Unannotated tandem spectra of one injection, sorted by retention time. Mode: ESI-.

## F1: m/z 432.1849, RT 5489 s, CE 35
388.2072 100
356.2870 2
282.1577 7
169.9745 4

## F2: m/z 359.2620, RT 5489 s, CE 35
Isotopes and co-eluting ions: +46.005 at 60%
341.3091 100

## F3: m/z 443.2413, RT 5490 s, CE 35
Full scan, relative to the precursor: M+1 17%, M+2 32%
424.9979 100
415.3320 16
407.2624 16
399.2036 49
397.2876 63
389.2970 25
387.3243 47
383.2391 33
359.4241 33
353.3880 28

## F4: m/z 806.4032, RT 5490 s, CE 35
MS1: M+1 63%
789.5269 65
788.6209 36
779.3217 19
763.4441 100
761.4675 32
760.5565 27
729.5009 30
718.6388 25
688.3303 36
629.2258 26

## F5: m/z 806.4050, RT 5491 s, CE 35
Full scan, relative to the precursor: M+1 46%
789.5015 56
771.5764 22
763.5858 100
762.3159 30
760.4991 86
728.5631 60
719.5237 29
548.3459 22
460.7504 43
306.0820 36

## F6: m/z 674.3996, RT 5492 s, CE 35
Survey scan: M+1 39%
656.2716 38
644.4758 42
638.1316 33
628.3173 38
616.7028 19
606.4705 18
601.8309 37
589.7913 29
476.3869 21
215.2725 100

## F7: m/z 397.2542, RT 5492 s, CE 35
381.3661 18
378.8449 51
354.2358 22
353.0061 13
351.2071 23
343.3599 100
335.2832 45
325.2604 17
313.3452 19
255.0694 24

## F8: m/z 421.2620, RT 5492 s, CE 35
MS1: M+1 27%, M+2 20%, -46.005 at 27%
405.6514 18
403.1438 100
385.3928 12
377.4482 17
374.9808 63
354.2503 13
339.4117 19
337.2911 20
333.1299 14
298.9559 12

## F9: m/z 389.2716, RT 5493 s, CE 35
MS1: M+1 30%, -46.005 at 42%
373.3774 11
372.3387 17
371.3443 100
343.2207 3
329.3502 3

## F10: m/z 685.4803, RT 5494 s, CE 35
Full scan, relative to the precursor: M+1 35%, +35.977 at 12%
668.4083 18
667.6459 26
657.8640 10
639.2005 25
556.9729 8
516.4081 11
447.3459 12
423.3624 44
373.2559 8
255.3011 100

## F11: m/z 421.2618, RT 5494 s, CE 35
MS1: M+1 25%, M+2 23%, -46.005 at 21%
404.1061 50
403.2134 100
377.3696 31
375.1715 87
357.4288 20
353.1901 46
351.2395 19
341.2933 43
339.2694 98
325.1997 24

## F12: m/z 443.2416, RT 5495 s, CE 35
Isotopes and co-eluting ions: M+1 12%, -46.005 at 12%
425.3869 93
407.2551 48
399.4007 100
397.1834 64
389.3736 44
387.2499 57
374.1157 20
353.3781 46
292.9577 33
227.1934 19

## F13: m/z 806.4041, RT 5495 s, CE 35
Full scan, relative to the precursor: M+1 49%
793.9786 51
790.9180 100
764.6180 75
763.9216 46
762.4659 88
749.4328 47
730.5052 52
714.6795 32
600.4447 54
555.2773 37

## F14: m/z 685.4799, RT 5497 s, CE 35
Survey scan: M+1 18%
667.4427 8
655.5036 3
639.6263 5
566.3689 4
451.2895 4
423.3751 13
387.1494 3
381.3849 4
279.2407 100
255.1337 21

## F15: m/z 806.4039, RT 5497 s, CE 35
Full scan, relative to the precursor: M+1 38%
792.7370 21
790.5721 28
789.7836 45
764.2535 100
763.4455 72
749.4747 24
566.1989 31
555.2233 28
523.3345 48
450.1158 21

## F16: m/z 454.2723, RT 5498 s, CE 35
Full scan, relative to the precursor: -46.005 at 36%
435.9568 5
410.2148 5
408.3851 100
287.1514 3

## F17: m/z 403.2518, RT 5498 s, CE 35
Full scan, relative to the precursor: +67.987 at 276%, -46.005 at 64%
387.3206 43
385.1364 100
381.0385 13
370.8465 20
359.0221 17
357.1343 35
340.8597 15
339.3010 28
275.2368 18
152.8563 16

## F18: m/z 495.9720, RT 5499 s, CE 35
477.2661 2
451.0614 3
432.0376 100
431.0078 97
256.2801 7

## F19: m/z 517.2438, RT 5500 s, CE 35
499.4089 100
498.7018 58
481.3453 25
473.1240 46
463.3900 50
455.2173 21
453.7036 21
429.9022 53
413.3965 34
309.9987 21

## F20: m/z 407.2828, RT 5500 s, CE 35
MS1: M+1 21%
389.3363 100
343.2933 6

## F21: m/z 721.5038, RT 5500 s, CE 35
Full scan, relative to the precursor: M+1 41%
703.5487 4
675.1609 3
661.6149 3
643.9001 3
484.3566 4
465.1625 7
391.2726 18
329.1807 6
256.0641 3
255.2400 100

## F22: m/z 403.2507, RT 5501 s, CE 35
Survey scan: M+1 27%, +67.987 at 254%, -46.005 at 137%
387.4043 73
385.3822 100
375.9620 8
375.3609 8
363.9492 7
359.1747 23
357.0420 47
339.2964 52
275.1704 7
149.0292 11

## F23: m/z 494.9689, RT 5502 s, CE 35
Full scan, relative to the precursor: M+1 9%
477.4004 3
452.3488 2
432.0350 100
430.9983 18
256.2243 4
255.2138 3

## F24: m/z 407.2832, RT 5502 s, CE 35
389.3356 100
343.2812 6
329.3698 2

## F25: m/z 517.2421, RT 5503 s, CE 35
501.2607 25
499.6799 83
481.7029 47
473.4398 63
470.4907 30
463.3642 100
461.7388 45
454.0778 29
445.3918 25
430.4903 26

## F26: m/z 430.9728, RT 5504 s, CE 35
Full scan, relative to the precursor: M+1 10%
413.4300 24
400.0445 12
399.2726 22
388.2534 50
339.2633 14
282.1771 24
281.0085 94
269.0181 21
231.0977 10
168.9468 100

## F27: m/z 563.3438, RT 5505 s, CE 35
545.0013 4
519.3096 3
517.2197 23
516.6190 4
443.3315 7
431.3080 18
413.2304 3
281.3079 21
270.1645 7
269.0665 100

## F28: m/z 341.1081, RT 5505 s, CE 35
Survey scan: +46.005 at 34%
325.2214 49
323.2961 100
322.2171 21
297.2948 51
285.2271 10
279.3000 14
199.0558 13
179.0323 56
160.9399 10
143.0836 14

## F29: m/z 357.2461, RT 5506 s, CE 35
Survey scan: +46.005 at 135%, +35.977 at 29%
341.3338 13
339.2701 100
323.3262 9
299.1302 5
285.2942 9
283.3296 4
243.1429 5
229.2640 6
215.2262 4
201.1960 5

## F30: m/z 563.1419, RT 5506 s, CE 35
535.3001 2
526.5106 2
517.0439 13
443.0743 2
431.1769 15
413.0873 3
281.1995 5
269.1264 100

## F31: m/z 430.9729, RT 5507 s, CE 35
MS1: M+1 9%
413.4922 15
399.2226 13
388.2761 14
282.1430 10
281.0097 100
269.0382 7
230.9504 12
221.1091 5
169.8725 5
168.9085 69

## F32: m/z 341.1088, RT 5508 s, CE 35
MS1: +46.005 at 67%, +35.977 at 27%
325.2857 22
323.3292 100
296.7453 14
285.1003 14
279.0497 11
257.2821 9
179.0224 61
161.0567 14
142.9050 9
112.9339 18

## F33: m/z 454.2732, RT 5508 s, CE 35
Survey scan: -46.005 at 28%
437.0581 2
436.0414 4
408.3243 100

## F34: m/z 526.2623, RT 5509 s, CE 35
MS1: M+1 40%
509.3659 73
508.1383 12
490.0965 9
436.4465 100
418.3140 21
378.4627 10
366.1747 9
288.1462 24
272.8174 8
209.2532 8

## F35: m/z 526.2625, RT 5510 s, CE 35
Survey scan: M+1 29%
511.1566 5
509.3406 59
482.5069 12
448.4476 10
436.4452 100
430.5279 5
418.3829 31
408.3127 12
288.2557 9
268.2733 8

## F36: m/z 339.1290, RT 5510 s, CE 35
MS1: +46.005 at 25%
323.2809 30
321.3472 72
295.1341 11
293.2203 7
285.1487 20
271.3404 12
267.2542 10
233.0069 11
207.1124 100
161.0999 9

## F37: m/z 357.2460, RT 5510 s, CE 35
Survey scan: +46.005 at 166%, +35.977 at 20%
341.3548 18
339.3411 100
323.1263 15
315.3315 5
313.1824 5
285.3553 4
271.2831 5
257.2499 5
243.1492 6
201.1780 6

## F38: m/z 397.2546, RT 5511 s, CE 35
380.0042 45
379.1913 100
363.7553 24
353.3706 74
349.3867 23
343.4125 91
341.3096 15
339.2533 20
335.2776 18
251.0215 18

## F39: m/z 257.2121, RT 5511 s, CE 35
241.0589 17
239.0916 100
195.1172 14
177.0565 4
173.0414 3
167.0311 23
154.9981 4
137.0871 3
134.8389 4
110.8879 12

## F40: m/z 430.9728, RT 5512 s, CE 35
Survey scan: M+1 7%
413.2129 5
412.0564 4
399.3562 6
387.2525 5
384.3452 2
281.0885 100
231.0721 8
221.1817 2
218.9560 3
168.9955 70

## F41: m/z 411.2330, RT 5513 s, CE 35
396.3168 20
395.1241 35
393.2589 94
392.4044 43
369.3195 19
367.1673 80
366.1932 21
365.1569 52
357.0920 29
339.3275 100

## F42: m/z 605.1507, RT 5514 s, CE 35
587.3537 42
582.6084 9
563.2988 81
558.5336 12
545.3406 73
485.3380 8
473.2159 45
443.3401 14
269.1268 100
253.2710 9

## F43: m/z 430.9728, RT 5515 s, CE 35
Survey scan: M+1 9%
413.4027 6
399.2681 7
387.2548 5
356.2730 3
340.1541 3
339.1844 3
281.0163 100
269.1165 2
231.0288 8
168.9820 73

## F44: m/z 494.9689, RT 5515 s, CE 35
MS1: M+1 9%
431.0418 100

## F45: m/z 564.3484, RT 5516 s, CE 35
535.2313 12
518.1611 100
504.3798 53
431.2422 11
430.2773 12
409.3321 13
306.1958 10
282.2663 46
270.1155 67
269.0923 83

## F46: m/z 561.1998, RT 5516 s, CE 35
543.7524 22
543.0831 23
542.3342 22
517.6592 34
516.5483 23
515.0425 100
506.3058 20
503.5443 21
463.2714 21
415.4905 22

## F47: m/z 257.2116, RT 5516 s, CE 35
240.9621 10
239.0665 100
220.9298 6
213.1984 52
211.1618 57
197.1455 9
189.1320 7
170.7921 7
146.1319 6
128.0097 7

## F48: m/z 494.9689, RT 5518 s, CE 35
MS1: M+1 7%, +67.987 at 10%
431.0453 100

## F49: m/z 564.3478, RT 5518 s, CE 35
560.3505 7
546.3015 18
520.3069 15
518.1215 100
504.3544 47
432.1624 43
310.8053 5
271.0417 7
270.1679 54
269.1162 90

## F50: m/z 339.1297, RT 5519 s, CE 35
323.3481 15
321.3445 57
320.6703 12
295.2431 18
285.1230 5
271.3302 5
267.2179 15
207.0812 100
183.0645 13
160.9898 4

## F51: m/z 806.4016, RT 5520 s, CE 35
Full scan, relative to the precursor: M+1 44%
788.5895 31
765.9036 19
762.3635 100
761.3209 24
760.5363 33
759.4369 87
742.2113 12
728.5129 67
721.9417 27
524.1616 12

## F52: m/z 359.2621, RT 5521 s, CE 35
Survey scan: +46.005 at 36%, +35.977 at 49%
343.3561 5
341.2531 100

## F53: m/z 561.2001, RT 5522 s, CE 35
559.1556 32
545.0870 26
543.6943 59
542.9135 100
542.0847 41
533.2186 77
525.4045 34
517.4086 94
515.0566 79
335.9518 41

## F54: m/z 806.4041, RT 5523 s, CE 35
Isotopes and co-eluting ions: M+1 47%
788.6276 34
787.9639 17
762.4042 92
760.4465 49
759.5512 100
758.7751 8
744.6144 7
728.4152 67
667.3138 7
540.4453 13

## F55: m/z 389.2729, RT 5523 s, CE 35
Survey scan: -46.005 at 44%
373.3650 15
372.3723 14
371.2683 100
343.2360 4

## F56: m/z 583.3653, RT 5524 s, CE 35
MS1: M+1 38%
566.2388 65
565.1777 100
545.2187 23
531.2927 18
522.7524 26
495.4508 21
423.4266 21
391.2247 22
344.1713 18
284.2919 18

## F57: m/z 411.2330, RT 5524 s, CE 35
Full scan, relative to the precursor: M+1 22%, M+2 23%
396.3548 17
395.1809 17
393.3505 100
368.2503 13
367.1848 33
365.1031 27
357.3595 24
353.2231 13
351.2355 17
339.3087 73

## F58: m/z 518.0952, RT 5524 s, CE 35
503.3831 19
501.5219 50
500.5249 100
499.5212 64
482.4927 32
473.7936 39
455.2187 18
452.2828 16
293.0055 27
264.0738 16

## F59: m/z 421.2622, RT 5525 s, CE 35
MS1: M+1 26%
405.2031 15
403.4785 52
376.7962 50
375.0459 100
357.4019 54
354.0121 36
352.8432 18
341.3520 36
337.1668 15
313.1596 24

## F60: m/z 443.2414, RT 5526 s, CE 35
426.0697 22
425.2906 100
407.3686 34
399.1436 82
398.3578 31
397.2458 22
387.3348 73
382.4084 25
370.8424 25
357.0054 22

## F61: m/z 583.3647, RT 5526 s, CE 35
565.2631 100
551.3840 17
547.2762 98
519.4781 31
492.3813 17
469.3750 36
455.2689 32
437.1523 18
428.1945 20
179.0904 20

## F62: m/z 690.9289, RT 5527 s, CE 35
673.3044 26
672.5852 100
658.7724 28
646.9457 42
644.8304 79
596.0377 45
587.2891 28
547.0944 41
508.6044 39
456.9966 29

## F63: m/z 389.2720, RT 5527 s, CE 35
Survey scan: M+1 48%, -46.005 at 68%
373.3246 10
372.3035 14
371.3100 100
343.3304 3

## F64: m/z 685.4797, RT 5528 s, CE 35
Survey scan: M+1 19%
667.1722 12
641.1968 8
639.0905 9
625.5903 4
623.5641 8
597.1739 4
447.6741 5
423.5027 7
339.3241 4
279.2735 100

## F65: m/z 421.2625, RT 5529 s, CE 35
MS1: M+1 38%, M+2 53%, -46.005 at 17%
412.2435 12
403.2665 100
393.8608 13
377.2427 14
375.0069 59
357.3882 22
352.9738 14
339.2933 21
281.2686 14
152.8130 12

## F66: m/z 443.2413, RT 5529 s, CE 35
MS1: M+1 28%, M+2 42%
425.4723 33
407.2858 30
399.3841 94
398.2153 16
397.0543 56
389.2838 34
388.4180 23
387.4356 100
335.1912 21
293.0598 22

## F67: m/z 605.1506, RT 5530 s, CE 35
587.2606 30
586.4197 8
563.3122 85
559.5386 13
558.3273 16
545.2527 75
473.2792 31
443.2737 8
311.0289 8
269.1724 100

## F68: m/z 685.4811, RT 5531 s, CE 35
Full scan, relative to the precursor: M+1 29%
668.8725 5
667.9547 6
667.0750 11
653.6708 4
649.4017 12
641.5128 4
639.2455 12
583.3528 4
423.3496 13
279.2403 100

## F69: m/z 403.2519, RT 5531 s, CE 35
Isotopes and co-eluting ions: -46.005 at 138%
387.3141 47
385.8048 39
385.1404 100
375.2797 10
369.3641 10
358.8915 20
357.0572 51
340.3777 11
339.3505 32
285.1135 7

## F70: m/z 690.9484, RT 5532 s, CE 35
673.5992 31
672.1384 100
669.4707 28
654.8405 53
646.9991 39
644.8015 39
644.1204 44
628.5131 43
583.1406 35
454.1215 31

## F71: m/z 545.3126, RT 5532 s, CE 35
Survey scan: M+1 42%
530.2869 3
527.7018 8
526.9511 7
510.4296 6
481.0867 9
471.2963 100
465.2839 10
453.3546 96
409.3363 7
385.4341 33

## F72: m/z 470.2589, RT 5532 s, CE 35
453.2274 17
452.4047 54
440.9554 7
435.3222 9
434.2758 52
427.1898 21
426.2308 100
424.2242 21
385.9878 13
341.1992 23

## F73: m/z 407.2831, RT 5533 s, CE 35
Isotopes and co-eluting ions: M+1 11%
389.3621 100

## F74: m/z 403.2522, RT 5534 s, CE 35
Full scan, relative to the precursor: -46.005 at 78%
397.4543 8
387.3170 76
385.2664 100
365.0177 8
360.3919 7
357.1044 30
341.3244 23
339.3637 15
323.1682 14
237.8333 9

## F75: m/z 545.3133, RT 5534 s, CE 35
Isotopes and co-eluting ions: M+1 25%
527.5963 6
510.1967 3
499.0777 4
481.1242 13
471.3877 100
465.2292 5
453.4410 61
439.3137 3
385.3677 18
175.1012 3

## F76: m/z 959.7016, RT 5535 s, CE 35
941.6894 100
940.9760 28
875.2308 42
855.0726 27
826.2676 69
806.0460 52
794.2867 82
745.2060 51
706.3862 67
558.2387 60

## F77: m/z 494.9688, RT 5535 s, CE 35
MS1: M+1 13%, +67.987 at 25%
478.4895 11
477.4153 13
459.3578 4
452.5324 4
451.6766 8
449.4768 3
434.7959 3
432.0587 100
431.0469 15
412.1927 3

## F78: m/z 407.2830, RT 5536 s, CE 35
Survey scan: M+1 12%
389.4032 100

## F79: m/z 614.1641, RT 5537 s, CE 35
596.6899 100
595.8748 62
577.1230 53
570.7779 33
569.6140 86
568.1506 55
567.3394 81
530.4356 35
511.2090 33
330.2045 45

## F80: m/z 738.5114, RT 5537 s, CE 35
720.4473 14
719.1174 9
702.4316 6
679.0591 5
650.1111 7
545.4614 10
536.0320 5
485.3384 4
279.1709 100
239.9108 4

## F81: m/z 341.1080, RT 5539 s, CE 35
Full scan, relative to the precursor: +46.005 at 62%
325.2291 31
324.1279 15
323.2356 100
322.3618 21
298.2588 10
297.2308 16
285.0634 15
279.3482 13
179.0198 60
112.9292 11

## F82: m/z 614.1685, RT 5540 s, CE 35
596.9482 87
596.1183 91
595.3591 72
545.3089 100
542.0596 39
541.0849 71
529.7451 55
488.0596 73
430.3507 57
234.9564 52

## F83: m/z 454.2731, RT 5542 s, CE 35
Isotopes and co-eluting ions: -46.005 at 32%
436.1078 9
410.3541 3
408.3719 100
407.3319 8

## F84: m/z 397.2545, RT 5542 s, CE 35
380.0935 26
379.2713 100
361.0484 54
354.2622 13
353.2073 39
351.0581 32
343.2437 97
325.3682 25
313.1793 34
201.9901 12

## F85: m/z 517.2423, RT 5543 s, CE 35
499.4881 36
498.8358 60
471.3873 36
464.1613 23
463.5248 100
454.0395 21
431.3312 19
381.2465 23
353.4066 20
303.3140 18

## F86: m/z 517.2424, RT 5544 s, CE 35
497.3454 22
481.1710 31
473.3115 81
471.5168 23
463.4695 97
454.5579 22
427.2635 40
369.4379 31
352.9760 100
258.0895 24

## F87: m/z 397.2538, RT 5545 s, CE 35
382.4044 4
380.1353 24
379.3417 100
362.0893 11
353.2745 28
351.2862 11
325.2617 15
313.2041 14
295.0837 5
223.1901 5

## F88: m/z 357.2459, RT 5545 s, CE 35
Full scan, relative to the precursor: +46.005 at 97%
341.3922 15
339.2443 100
313.1462 8
299.2567 8
271.2676 6
257.1977 5
243.1568 7
229.2330 6
215.0373 4
187.1159 5

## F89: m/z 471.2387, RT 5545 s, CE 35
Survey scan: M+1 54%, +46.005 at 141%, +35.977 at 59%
453.3273 77
452.4289 22
435.3761 26
427.4223 100
426.4684 31
425.6740 25
409.3510 76
312.0363 18
311.3402 54
295.3138 55

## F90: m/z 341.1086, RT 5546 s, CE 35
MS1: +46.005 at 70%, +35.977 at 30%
325.3333 21
323.3224 100
322.2781 52
297.1460 39
279.3300 34
255.1158 12
198.9135 12
179.0282 79
118.9496 13
113.0329 26

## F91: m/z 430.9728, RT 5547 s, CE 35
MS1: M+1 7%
430.9704 9
413.1967 38
399.3685 14
386.7561 5
355.2243 7
339.3835 20
303.1335 6
281.0554 100
231.0115 6
169.0099 67

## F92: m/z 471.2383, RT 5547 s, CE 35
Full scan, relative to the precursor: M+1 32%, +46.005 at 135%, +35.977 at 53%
453.4529 100
452.3570 23
435.4229 26
427.2984 38
426.2194 24
409.4395 70
391.3626 20
355.0580 22
311.2968 70
295.2375 71

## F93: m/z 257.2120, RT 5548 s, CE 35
241.1471 11
239.7256 5
239.0710 100
221.0430 13
213.0042 31
211.2450 90
194.9544 19
186.2064 10
167.1193 7
139.0468 5

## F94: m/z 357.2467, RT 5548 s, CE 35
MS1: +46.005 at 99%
341.3454 14
339.3727 100
323.3682 4
313.3216 8
299.3423 7
285.2444 9
271.0774 4
255.3023 4
243.2622 6
215.1011 5

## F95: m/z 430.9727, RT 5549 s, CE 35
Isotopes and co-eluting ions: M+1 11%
413.2395 50
411.2329 11
399.3922 33
371.2109 15
339.1207 11
288.3315 11
280.9957 100
269.0231 18
257.2925 14
168.9993 74

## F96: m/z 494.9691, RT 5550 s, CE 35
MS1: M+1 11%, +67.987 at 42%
477.3745 4
458.1596 2
431.0523 100

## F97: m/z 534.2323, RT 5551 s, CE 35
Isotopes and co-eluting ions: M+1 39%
517.5327 16
516.8869 68
515.5086 37
499.5451 10
498.2899 100
497.3207 18
496.0485 42
490.5433 20
447.3262 25
247.2440 9

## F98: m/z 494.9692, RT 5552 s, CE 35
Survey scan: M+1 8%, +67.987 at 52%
479.3595 2
477.4483 4
476.3448 4
456.1973 2
450.7517 2
431.1118 100
255.2755 3

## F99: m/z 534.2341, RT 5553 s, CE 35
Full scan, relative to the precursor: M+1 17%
517.5220 42
516.1313 17
515.4161 36
499.3763 30
498.3298 100
496.2418 32
490.4865 25
447.7246 22
358.4120 15
245.0339 17

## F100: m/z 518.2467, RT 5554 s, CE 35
503.5269 37
502.7880 33
501.4842 100
500.0171 76
498.2199 16
475.4799 50
474.2341 16
464.5456 25
434.8672 21
265.0986 15

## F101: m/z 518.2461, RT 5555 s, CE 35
503.5580 28
502.5216 9
501.4175 100
500.3535 24
499.3928 13
482.4913 8
475.4132 42
474.1298 7
464.5207 18
433.9191 9

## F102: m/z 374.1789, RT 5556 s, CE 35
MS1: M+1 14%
355.3937 100
339.3646 7
330.1636 48
328.2314 4
317.1915 2
284.2569 70
254.8328 6
241.0564 3
174.9248 8
149.9766 4

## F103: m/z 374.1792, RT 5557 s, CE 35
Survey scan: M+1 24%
357.0615 7
356.3176 54
355.3297 100
330.2805 32
302.2788 8
296.3450 20
288.2467 10
284.2617 40
256.1707 7
195.8974 7

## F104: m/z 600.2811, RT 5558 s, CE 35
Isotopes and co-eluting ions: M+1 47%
583.5131 19
582.3529 50
581.2797 25
564.1806 100
555.6161 14
554.4709 40
455.2829 12
415.8035 24
343.2083 18
220.9010 17

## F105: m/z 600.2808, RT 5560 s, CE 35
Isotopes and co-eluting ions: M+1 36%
583.5135 58
582.3193 86
581.3439 100
564.3679 72
557.2814 53
556.0375 38
555.3298 55
554.0778 74
520.3687 34
390.4036 52

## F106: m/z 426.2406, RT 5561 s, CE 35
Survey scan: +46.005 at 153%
408.8206 4
407.3849 5
398.4221 8
396.1776 5
380.2846 5
287.3081 6
286.2380 100
273.2143 7
271.1566 6
243.2986 44

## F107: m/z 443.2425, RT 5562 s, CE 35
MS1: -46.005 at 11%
425.4553 100
407.3294 24
399.3999 35
397.2531 29
389.3801 25
387.2917 70
381.2231 21
355.1978 28
353.3303 20
277.3464 38

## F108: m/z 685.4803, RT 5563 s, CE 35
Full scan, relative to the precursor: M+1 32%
677.2382 7
668.4413 8
641.1893 7
639.6479 6
625.3111 14
609.6096 5
433.9066 9
406.6701 12
279.2486 100
255.2895 38

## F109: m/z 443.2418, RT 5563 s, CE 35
425.5209 33
407.2163 38
399.3853 18
397.2487 32
388.8620 41
387.4350 100
339.2212 21
292.9714 27
235.0732 15
193.1096 26

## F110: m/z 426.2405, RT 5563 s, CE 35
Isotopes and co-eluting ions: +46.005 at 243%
408.2514 5
398.3464 8
396.2135 5
380.2287 6
354.1448 5
313.2191 5
287.1505 13
286.1996 100
273.1650 8
243.1921 43

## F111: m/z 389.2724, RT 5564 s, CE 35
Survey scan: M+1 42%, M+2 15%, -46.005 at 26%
373.3259 11
372.3447 14
371.3064 100
343.2605 3

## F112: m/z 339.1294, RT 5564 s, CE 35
323.3286 11
321.2567 69
320.2561 7
285.1053 11
271.2181 11
207.1302 100
183.0090 13
161.0171 12
159.1729 3
100.9314 3

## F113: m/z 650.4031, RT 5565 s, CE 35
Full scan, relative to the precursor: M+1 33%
633.2799 9
631.3648 9
614.8475 26
606.3572 88
589.4232 7
462.1752 8
461.2589 8
452.3622 96
419.1984 21
215.1781 100

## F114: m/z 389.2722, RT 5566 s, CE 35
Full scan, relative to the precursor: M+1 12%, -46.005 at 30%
373.3815 13
372.4115 8
371.3301 100
343.1095 4

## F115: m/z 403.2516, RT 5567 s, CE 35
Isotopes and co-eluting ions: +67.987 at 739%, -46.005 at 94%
387.4774 80
385.9554 9
385.1866 100
380.8820 8
375.2838 11
359.1632 23
357.3090 25
340.9813 8
329.2778 14
227.0544 11

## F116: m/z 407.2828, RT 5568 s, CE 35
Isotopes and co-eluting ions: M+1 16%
389.3103 100
343.3867 7
329.2345 3

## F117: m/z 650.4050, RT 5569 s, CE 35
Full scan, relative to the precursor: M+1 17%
606.8323 14
606.1620 31
605.1909 10
550.0323 10
533.3465 18
452.1712 16
412.1664 9
394.4163 8
255.2464 100
215.0107 100

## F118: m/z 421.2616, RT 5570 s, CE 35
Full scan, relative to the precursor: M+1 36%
405.2884 14
403.1715 100
385.4270 15
376.3404 28
375.1629 54
357.3079 24
337.1180 36
325.1653 21
283.2711 11
153.0551 12

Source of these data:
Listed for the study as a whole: Petroselinum crispum, blank sample
MS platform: LTQ-FT (Thermo Fisher Scientific)
Sample: organism: Petroselinum crispum; treatment: cultivation shelf grown; tissue: root
Title: LC-MS analysis of parsley
Repository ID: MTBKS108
